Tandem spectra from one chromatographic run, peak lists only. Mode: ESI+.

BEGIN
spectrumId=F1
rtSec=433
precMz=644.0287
| m/z | norm. int. [%] |
| ----- | ----- |
| 82.9496 | 86 |
| 231.0841 | 63 |
| 303.0260 | 55 |
| 333.1667 | 67 |
| 399.2513 | 46 |
| 413.1468 | 46 |
| 414.9304 | 49 |
| 417.8649 | 68 |
| 434.6913 | 77 |
| 477.2422 | 61 |
| 536.8508 | 47 |
| 564.3028 | 40 |
| 567.6307 | 66 |
| 579.6244 | 35 |
| 594.6529 | 100 |
| 606.7311 | 56 |
| 624.9082 | 70 |
| 628.4293 | 50 |
END

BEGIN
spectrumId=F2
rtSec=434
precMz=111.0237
| m/z | norm. int. [%] |
| ----- | ----- |
| 88.0034 | 39 |
| 97.0109 | 78 |
| 98.9764 | 37 |
| 99.9219 | 8 |
| 100.0154 | 100 |
| 111.0239 | 54 |
END

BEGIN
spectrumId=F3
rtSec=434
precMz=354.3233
| m/z | norm. int. [%] |
| ----- | ----- |
| 77.0107 | 39 |
| 131.0885 | 23 |
| 131.9766 | 29 |
| 147.0804 | 25 |
| 154.0884 | 28 |
| 184.0763 | 72 |
| 209.8861 | 20 |
| 256.2499 | 25 |
| 264.2652 | 63 |
| 265.2719 | 23 |
| 272.7873 | 22 |
| 283.1154 | 32 |
| 303.8091 | 25 |
| 309.1338 | 29 |
| 331.2992 | 100 |
| 338.3493 | 26 |
| 349.3135 | 41 |
| 352.3523 | 20 |
END

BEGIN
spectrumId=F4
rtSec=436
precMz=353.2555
| m/z | norm. int. [%] |
| ----- | ----- |
| 93.0320 | 24 |
| 117.0762 | 25 |
| 154.9675 | 21 |
| 160.0444 | 19 |
| 184.0721 | 93 |
| 185.0737 | 29 |
| 239.2527 | 13 |
| 262.2577 | 44 |
| 264.2746 | 36 |
| 265.2713 | 31 |
| 313.2921 | 33 |
| 314.2972 | 17 |
| 330.8244 | 13 |
| 331.3057 | 100 |
| 332.2996 | 26 |
| 342.2729 | 45 |
| 343.3013 | 42 |
| 349.3013 | 20 |
END

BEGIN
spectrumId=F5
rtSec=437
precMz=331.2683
| m/z | norm. int. [%] |
| ----- | ----- |
| 121.0654 | 20 |
| 123.1151 | 21 |
| 131.0896 | 13 |
| 141.0656 | 19 |
| 145.0503 | 17 |
| 190.1156 | 12 |
| 193.1178 | 16 |
| 218.2090 | 19 |
| 245.2440 | 23 |
| 247.1720 | 15 |
| 257.2335 | 14 |
| 264.8387 | 21 |
| 297.0960 | 13 |
| 313.2909 | 39 |
| 315.2648 | 17 |
| 329.2465 | 36 |
| 329.2966 | 11 |
| 331.2635 | 100 |
END

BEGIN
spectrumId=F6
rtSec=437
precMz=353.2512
| m/z | norm. int. [%] |
| ----- | ----- |
| 93.0348 | 17 |
| 103.0570 | 19 |
| 184.0738 | 100 |
| 185.0789 | 19 |
| 186.9962 | 15 |
| 208.9992 | 15 |
| 229.1636 | 18 |
| 262.2484 | 25 |
| 263.2549 | 13 |
| 264.2667 | 30 |
| 265.2882 | 15 |
| 309.1194 | 16 |
| 313.2948 | 39 |
| 315.8219 | 12 |
| 331.2614 | 15 |
| 331.2988 | 86 |
| 332.3300 | 14 |
| 335.1488 | 14 |
END

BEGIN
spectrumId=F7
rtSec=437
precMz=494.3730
| m/z | norm. int. [%] |
| ----- | ----- |
| 97.0663 | 22 |
| 184.0703 | 19 |
| 319.2193 | 14 |
| 322.3520 | 100 |
| 323.3480 | 32 |
| 340.3503 | 44 |
| 349.3166 | 15 |
| 363.1719 | 15 |
| 369.6749 | 10 |
| 384.7245 | 13 |
| 397.1857 | 12 |
| 415.3219 | 18 |
| 420.3119 | 23 |
| 428.7078 | 13 |
| 445.7396 | 10 |
| 447.8040 | 11 |
| 476.3525 | 38 |
| 485.9548 | 14 |
END

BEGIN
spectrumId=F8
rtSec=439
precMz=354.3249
| m/z | norm. int. [%] |
| ----- | ----- |
| 149.1300 | 20 |
| 161.0459 | 35 |
| 174.0564 | 52 |
| 184.0741 | 100 |
| 186.0745 | 26 |
| 191.0745 | 21 |
| 231.2081 | 34 |
| 256.2656 | 25 |
| 264.2704 | 62 |
| 289.2473 | 28 |
| 309.1297 | 24 |
| 313.1731 | 20 |
| 331.3000 | 81 |
| 332.3004 | 89 |
| 333.3079 | 26 |
| 333.8149 | 30 |
| 338.3409 | 22 |
| 352.3220 | 25 |
END

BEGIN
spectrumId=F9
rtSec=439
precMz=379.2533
| m/z | norm. int. [%] |
| ----- | ----- |
| 85.1009 | 46 |
| 101.0568 | 99 |
| 153.9853 | 49 |
| 170.0134 | 67 |
| 172.0205 | 42 |
| 176.9842 | 80 |
| 195.0661 | 46 |
| 228.8836 | 100 |
| 231.1552 | 25 |
| 252.1238 | 62 |
| 305.2886 | 60 |
| 331.9792 | 41 |
| 333.0419 | 71 |
| 355.8435 | 28 |
| 370.2209 | 64 |
END

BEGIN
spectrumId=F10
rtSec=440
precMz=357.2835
| m/z | norm. int. [%] |
| ----- | ----- |
| 95.0519 | 15 |
| 113.1001 | 22 |
| 119.0921 | 16 |
| 131.0835 | 12 |
| 147.1159 | 14 |
| 161.1324 | 13 |
| 171.1158 | 17 |
| 209.1478 | 13 |
| 215.1749 | 15 |
| 217.1289 | 14 |
| 237.1872 | 13 |
| 277.0300 | 12 |
| 277.2195 | 12 |
| 314.2952 | 13 |
| 315.2899 | 13 |
| 332.3075 | 11 |
| 355.3258 | 15 |
| 357.2809 | 100 |
END

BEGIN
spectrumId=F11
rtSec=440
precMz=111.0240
| m/z | norm. int. [%] |
| ----- | ----- |
| 90.5075 | 15 |
| 99.5135 | 100 |
| 100.5089 | 45 |
| 102.2762 | 4 |
| 108.5209 | 33 |
| 109.0227 | 17 |
| 109.5198 | 47 |
END

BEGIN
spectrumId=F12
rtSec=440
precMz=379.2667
| m/z | norm. int. [%] |
| ----- | ----- |
| 153.0444 | 66 |
| 158.0190 | 100 |
| 164.9076 | 51 |
| 184.0708 | 97 |
| 192.1716 | 73 |
| 197.2233 | 81 |
| 215.0339 | 51 |
| 232.2043 | 66 |
| 260.0013 | 55 |
| 276.1257 | 61 |
| 306.8668 | 62 |
| 321.2431 | 47 |
| 350.0032 | 72 |
| 359.8501 | 51 |
| 360.7936 | 47 |
| 363.3040 | 70 |
| 370.2391 | 72 |
| 377.2653 | 68 |
END

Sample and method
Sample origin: Homo sapiens
Mass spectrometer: maXis
Preparation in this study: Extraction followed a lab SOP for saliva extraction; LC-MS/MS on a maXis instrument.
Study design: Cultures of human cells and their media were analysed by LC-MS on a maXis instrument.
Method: maXis
Material: cell culture
Study: Human cell cultures
Tags: cell cultures, media
